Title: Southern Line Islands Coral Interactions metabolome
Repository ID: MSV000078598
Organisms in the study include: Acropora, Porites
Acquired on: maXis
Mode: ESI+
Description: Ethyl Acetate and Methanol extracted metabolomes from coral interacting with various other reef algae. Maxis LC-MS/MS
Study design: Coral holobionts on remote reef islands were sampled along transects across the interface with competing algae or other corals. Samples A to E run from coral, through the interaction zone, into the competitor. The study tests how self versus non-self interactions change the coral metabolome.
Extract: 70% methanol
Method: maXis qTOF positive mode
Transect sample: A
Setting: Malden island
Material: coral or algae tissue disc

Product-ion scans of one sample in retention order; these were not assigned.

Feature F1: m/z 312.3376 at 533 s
++++ (>50%):
103.115 196.149 187.078 268.290 107.080 177.164 284.123 123.082 270.279 253.132 251.125 239.141 163.043 226.011 237.178
+++ (20-50%):
99.045 170.102 255.150

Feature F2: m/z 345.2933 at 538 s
++++ (>50%):
133.100 119.083 161.127 201.159
+++ (20-50%):
56.053 107.088 173.131 199.152 147.115 147.072 177.169 345.289 111.116 131.091 189.165 161.144 221.162 287.150

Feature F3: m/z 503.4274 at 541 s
++++ (>50%):
501.386 485.395 486.396
+++ (20-50%):
501.318 439.352 391.209 391.316 416.393 415.399 443.344 257.020 441.399 437.235 165.024 192.115 320.183 193.082 392.211

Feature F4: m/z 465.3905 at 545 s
++++ (>50%):
463.302
+++ (20-50%):
107.085 329.251 259.137 249.186 201.163 282.713 331.195 116.901 205.123 195.103 198.950 195.175 97.096 123.113 107.047 171.061 323.156

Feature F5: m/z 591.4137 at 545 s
++++ (>50%):
479.253 589.464 554.888
+++ (20-50%):
298.314 529.475 529.213 123.080 589.389 281.786 441.377 399.362 476.376 477.318 265.189 474.384 589.424 195.095 249.105

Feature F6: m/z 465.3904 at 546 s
++++ (>50%):
463.302
+++ (20-50%):
151.163 119.085 203.022
++ (5-20%):
136.941 359.249 379.216 156.084 462.212 359.104 115.069 124.085 163.074 193.087 238.108 291.233 334.167 149.090

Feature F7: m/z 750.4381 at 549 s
++++ (>50%):
709.382 711.384
+++ (20-50%):
710.389 712.385
++ (5-20%):
746.507 495.296 294.176 277.180 747.516 613.372 713.391 438.431 305.216 747.395 199.164 169.102 253.155 469.361

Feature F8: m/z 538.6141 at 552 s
++++ (>50%):
495.299
+++ (20-50%):
496.301
++ (5-20%):
536.574 536.595 497.305
+ (<5%):
536.288 520.584 236.126 536.320 282.311 275.160 248.054 226.254 270.320 424.371 335.286 138.127 253.171

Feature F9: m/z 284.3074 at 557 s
++++ (>50%):
266.287
+++ (20-50%):
97.103 126.130 98.098 170.102 93.067 131.085 185.115 96.083
++ (5-20%):
109.095 141.983 115.939 161.097 192.038 224.149 213.125 144.137 178.066

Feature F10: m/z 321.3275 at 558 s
++++ (>50%):
319.147 109.097 111.044 95.085 207.066 123.084
+++ (20-50%):
91.052 167.017 259.160 107.090 123.111 319.226 239.058 139.071 184.885 245.119 135.118 207.106

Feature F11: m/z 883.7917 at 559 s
++++ (>50%):
453.370
+++ (20-50%):
454.373 266.141
++ (5-20%):
248.129 572.381 573.386 451.372 452.374 378.265 819.514 746.918 550.587 291.321 412.207 567.254 699.437
+ (<5%):
321.198 455.292

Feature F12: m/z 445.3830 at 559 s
++++ (>50%):
221.077 443.318 300.141 443.348 389.296 141.088 175.109 217.118 375.260 95.007 108.077 319.211 443.688 245.193 430.295 152.082 281.192 387.287

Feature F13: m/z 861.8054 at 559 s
++++ (>50%):
522.593 482.537 226.954 573.415 523.591 524.564 453.367
+++ (20-50%):
310.284 169.093 414.369 311.151 526.379 436.136 153.163 601.464 172.104 308.279 859.552

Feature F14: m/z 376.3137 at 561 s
++++ (>50%):
359.148 331.167 190.141 273.163 216.162 204.026 237.111 175.030 223.127 261.133 198.152 207.128 317.130 205.131 280.151 360.254 120.088 192.075

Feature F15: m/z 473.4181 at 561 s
++++ (>50%):
471.321 360.324 415.348
+++ (20-50%):
359.250 191.070 136.057 137.074 429.374 235.104 394.191 197.070 317.208 124.044 169.039 155.128 164.091 261.152 277.187

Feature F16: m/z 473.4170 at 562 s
++++ (>50%):
471.294 471.370
+++ (20-50%):
361.146 172.113 471.385 419.298 135.056 359.926 417.318 429.312 279.182 311.178 347.176 249.104 339.149 385.260 219.178 298.179

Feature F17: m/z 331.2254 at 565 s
++++ (>50%):
107.082 127.113 165.128 219.140 122.097 201.055 287.198 261.143 285.147 315.187 193.084
+++ (20-50%):
147.007 274.227 227.132 168.873
++ (5-20%):
329.191

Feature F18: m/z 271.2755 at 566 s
++++ (>50%):
117.091 127.039 111.052 236.165 107.084
+++ (20-50%):
240.137 121.105 93.067 99.071 135.082 231.076 243.846 189.166 199.130 219.208 160.136 209.119 166.071

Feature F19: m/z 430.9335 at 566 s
++++ (>50%):
226.949 429.334 429.373 158.963 429.258 159.964
+++ (20-50%):
428.243 289.222 183.097 151.106 168.793 151.150 360.350 215.108 375.259 391.368 147.118 275.088

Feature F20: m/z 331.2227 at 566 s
++++ (>50%):
329.196 137.095 329.150 203.067 124.084 121.061 240.177 109.102 80.894 203.181 133.100 91.050 128.965 181.155 217.083
+++ (20-50%):
183.054 221.119 306.318

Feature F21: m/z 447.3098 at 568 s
++++ (>50%):
445.366 445.320 445.269
+++ (20-50%):
245.072 387.279 445.174 275.157 160.045 181.099 123.122 121.105 135.119 277.099 403.276 263.132 293.162 428.402 158.963

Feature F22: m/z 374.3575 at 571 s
++++ (>50%):
150.090 221.210
+++ (20-50%):
113.059 145.985 109.101 134.077 123.119 249.107 317.161 331.191 226.958 227.101 300.158 119.085 123.079 103.052 238.117 303.120

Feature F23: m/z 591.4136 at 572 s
++++ (>50%):
213.076 479.257
+++ (20-50%):
589.493 534.386 211.054 195.069 589.474 417.364 589.370 214.080 351.185 482.531 589.412 249.107 375.289 422.249 293.168 389.309

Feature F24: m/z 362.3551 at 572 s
++++ (>50%):
158.959 179.146 140.113 122.982 261.204 265.169 167.062 278.285 295.128 189.010 316.184 107.084
+++ (20-50%):
219.052 307.150 135.114 250.180 345.213 275.199

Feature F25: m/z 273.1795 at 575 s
++++ (>50%):
107.967 149.092 109.103 121.107 179.141 185.114 106.073 188.111 156.096
+++ (20-50%):
226.158
++ (5-20%):
181.101

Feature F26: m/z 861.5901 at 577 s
++++ (>50%):
466.535 415.175 581.237 471.234 527.301
+++ (20-50%):
416.173 510.563 637.300 861.579 528.300 675.348 619.291 175.133 472.243 563.230 731.424 564.236 859.624

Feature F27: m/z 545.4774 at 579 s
++++ (>50%):
543.440 527.442
+++ (20-50%):
542.453 457.441 543.495 543.364 433.365 389.252 485.402 429.462 485.295 333.276 268.147 435.281 503.320 209.082 359.184 207.124

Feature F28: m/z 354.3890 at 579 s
++++ (>50%):
284.298 285.300 109.102
+++ (20-50%):
181.086 130.129 98.099 97.067 275.907 102.090 255.157 112.895 136.113 195.095 231.106 257.972 136.074 286.339 191.107

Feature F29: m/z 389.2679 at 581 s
++++ (>50%):
387.291 145.100 256.103 344.195 331.185 387.215 163.079 225.184 349.205 364.139 221.120 317.192 121.103 149.020 184.889 215.027 313.167 333.213

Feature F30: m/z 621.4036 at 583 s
++++ (>50%):
621.412 619.366
+++ (20-50%):
619.415 226.952 133.102 175.156 584.365 619.423 467.549 137.132 465.237 175.130 447.465 269.020
++ (5-20%):
244.165 213.104 263.144 135.119
